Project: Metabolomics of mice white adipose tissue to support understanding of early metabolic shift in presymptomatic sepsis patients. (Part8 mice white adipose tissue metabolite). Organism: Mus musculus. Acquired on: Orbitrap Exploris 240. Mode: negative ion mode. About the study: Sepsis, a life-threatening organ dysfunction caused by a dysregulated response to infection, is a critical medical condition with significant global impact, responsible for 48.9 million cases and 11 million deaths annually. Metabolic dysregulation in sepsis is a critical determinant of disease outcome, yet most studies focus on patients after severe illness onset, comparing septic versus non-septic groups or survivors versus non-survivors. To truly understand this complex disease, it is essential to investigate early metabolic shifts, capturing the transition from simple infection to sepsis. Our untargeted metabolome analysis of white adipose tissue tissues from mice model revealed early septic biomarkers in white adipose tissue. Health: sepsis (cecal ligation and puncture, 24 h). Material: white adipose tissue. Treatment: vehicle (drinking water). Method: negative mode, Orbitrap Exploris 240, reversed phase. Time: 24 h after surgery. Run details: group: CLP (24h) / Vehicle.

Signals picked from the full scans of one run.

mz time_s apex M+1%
127.870 103 1.2e6 3
207.837 103 8.7e5 -
137.899 103 4.9e5 -
163.847 103 3.5e5 -
209.834 103 2.9e5 -
187.874 103 2.3e5 -
225.897 106 2.0e6 3
135.902 106 1.5e6 1
207.931 106 5.3e5 -
68.996 109 4.2e5 -
178.978 110 9.0e5 4
323.029 113 4.5e5 10
68.996 115 4.0e5 -
229.874 115 2.1e5 -
317.937 117 7.9e5 7
327.966 117 3.3e5 12
68.996 119 3.5e5 -
125.873 121 1.9e6 -
100.934 121 5.4e5 -
129.936 121 3.9e5 -
161.850 121 3.8e5 -
116.929 121 2.7e5 -
197.902 122 4.4e5 -
68.996 123 4.1e5 -
89.024 124 4.2e6 8
243.968 125 2.6e6 -
171.947 125 6.5e5 -
173.962 125 4.4e5 -
89.024 126 9.7e6 3
231.967 126 2.0e6 3
187.042 126 9.8e5 7
68.996 126 4.8e5 -
178.920 126 3.1e5 -
186.046 126 2.3e5 -
232.975 126 2.1e5 -
215.886 127 2.2e5 -
223.918 127 2.1e5 -
213.889 128 3.2e5 -
125.873 134 1.5e6 -
145.931 134 1.3e6 -
127.870 134 9.7e5 -
135.902 138 1.7e6 -
125.873 138 1.6e6 -
127.870 138 1.0e6 -
100.934 138 3.3e5 -
129.936 138 2.2e5 -
102.949 141 2.6e5 -
137.899 142 4.9e5 -
145.931 143 1.5e6 -
102.949 145 3.0e5 -
132.868 146 5.4e5 -
134.865 146 4.4e5 -
155.874 146 2.6e5 -
102.949 147 2.9e5 -
178.978 148 9.2e5 4
162.839 148 3.1e5 4
160.842 148 3.0e5 -
306.077 148 3.8e5 10
229.874 148 2.5e5 -
111.020 148 2.3e5 6
68.996 149 4.2e5 -
219.845 149 2.7e5 -
215.868 153 2.1e6 -
127.870 153 1.1e6 -
205.840 153 7.2e5 -
207.837 153 7.2e5 -
161.850 153 2.8e5 -
163.847 153 2.8e5 -
187.874 153 2.2e5 -
125.873 156 1.7e6 -
217.866 156 1.4e6 -
219.863 156 2.2e5 -
100.934 156 6.4e5 -
137.899 156 5.4e5 -
129.936 156 3.7e5 -
116.929 156 3.1e5 -
102.949 160 2.5e5 -
125.873 162 1.8e6 -
209.834 162 2.5e5 -
145.931 162 1.6e6 -
68.996 165 3.0e5 -
100.934 167 7.3e5 -
102.949 168 2.5e5 -
135.902 173 1.7e6 -
127.870 173 1.1e6 -
102.949 173 2.2e5 -
125.873 176 1.8e6 -
135.902 177 1.7e6 -
102.949 178 2.5e5 -
68.996 180 3.0e5 -
145.931 181 1.5e6 -
100.934 181 8.1e5 -
144.923 181 2.3e5 -
68.996 184 2.9e5 -
102.949 185 2.9e5 -
125.873 188 1.5e6 -
68.996 191 3.0e5 -
125.873 192 1.7e6 -
102.949 195 3.1e5 -
102.949 197 3.0e5 -
68.996 198 3.4e5 -
242.078 198 2.2e5 11
125.873 204 1.5e6 -
127.870 204 1.0e6 -
100.934 204 2.9e5 -
102.949 206 2.6e5 -
137.899 207 5.4e5 -
102.949 209 2.5e5 -
135.902 211 1.8e6 -
127.870 211 1.1e6 3
100.934 211 3.8e5 -
68.996 218 2.9e5 -
165.005 224 3.5e5 6
167.021 225 9.5e5 6
125.873 231 1.5e6 -
127.870 231 9.1e5 -
100.934 231 2.1e5 -
127.870 234 8.6e5 -
102.949 234 2.6e5 -
125.873 236 1.4e6 -
225.897 236 2.2e6 4
197.902 236 5.8e5 2
135.902 237 1.8e6 -
207.931 237 8.5e5 -
163.941 237 2.3e5 -
145.931 239 2.1e6 2
286.081 240 5.1e5 7
275.044 240 4.3e5 -
276.052 240 3.2e5 -
336.235 240 2.7e5 13
380.224 241 2.0e6 15
285.073 241 2.0e6 -
426.230 241 1.2e6 16
379.218 241 5.5e5 -
241.083 241 4.0e5 -
494.218 241 3.5e5 20
425.224 241 3.5e5 -
102.949 241 3.3e5 -
331.078 241 3.1e5 10
521.382 241 3.1e5 23
444.011 241 2.3e5 29
68.996 241 6.0e5 -
284.066 241 3.2e5 -
145.931 242 2.3e6 2
102.949 246 2.9e5 -
129.936 247 2.1e5 -
100.934 248 2.2e5 -
135.902 249 2.1e6 1
215.869 249 1.8e6 2
127.870 249 9.2e5 2
205.840 249 4.3e5 -
235.926 249 2.8e6 5
225.897 249 2.6e6 3
125.873 249 1.4e6 -
197.902 249 5.7e5 -
207.837 249 4.2e5 2
132.868 252 4.0e5 -
134.865 252 3.1e5 -
102.949 254 3.3e5 -
135.031 256 1.7e6 6
68.996 256 5.6e5 -
155.874 261 2.2e5 -
132.868 262 3.9e5 -
134.865 263 3.3e5 -
68.996 263 6.1e5 -
611.145 270 2.3e6 24
665.064 270 2.9e5 31
151.026 273 2.6e6 5
403.904 276 4.2e5 -
243.062 276 5.2e6 9
357.055 276 4.3e6 11
112.986 276 3.1e6 2
367.927 276 2.0e6 11
279.039 276 2.0e6 9
377.956 276 1.5e6 12
387.985 276 1.4e6 15
306.058 276 8.7e5 10
289.068 276 7.9e5 13
405.901 276 3.6e5 9
342.987 276 2.6e5 -
359.031 276 2.6e5 -
540.044 276 2.1e5 -
125.873 279 1.3e6 -
127.870 279 7.8e5 -
68.996 281 5.2e5 -
102.949 282 3.0e5 -
134.865 283 3.8e5 -
155.874 283 3.7e5 -
102.949 283 3.1e5 -
157.872 283 2.3e5 -
132.868 284 4.6e5 -
336.859 284 3.2e5 -
170.871 285 2.2e5 -
219.845 285 2.5e5 -
337.044 288 8.5e5 11
125.873 292 1.3e6 2
207.837 292 4.9e5 -
205.840 292 4.8e5 -
215.869 293 1.6e6 2
100.934 293 2.1e5 -
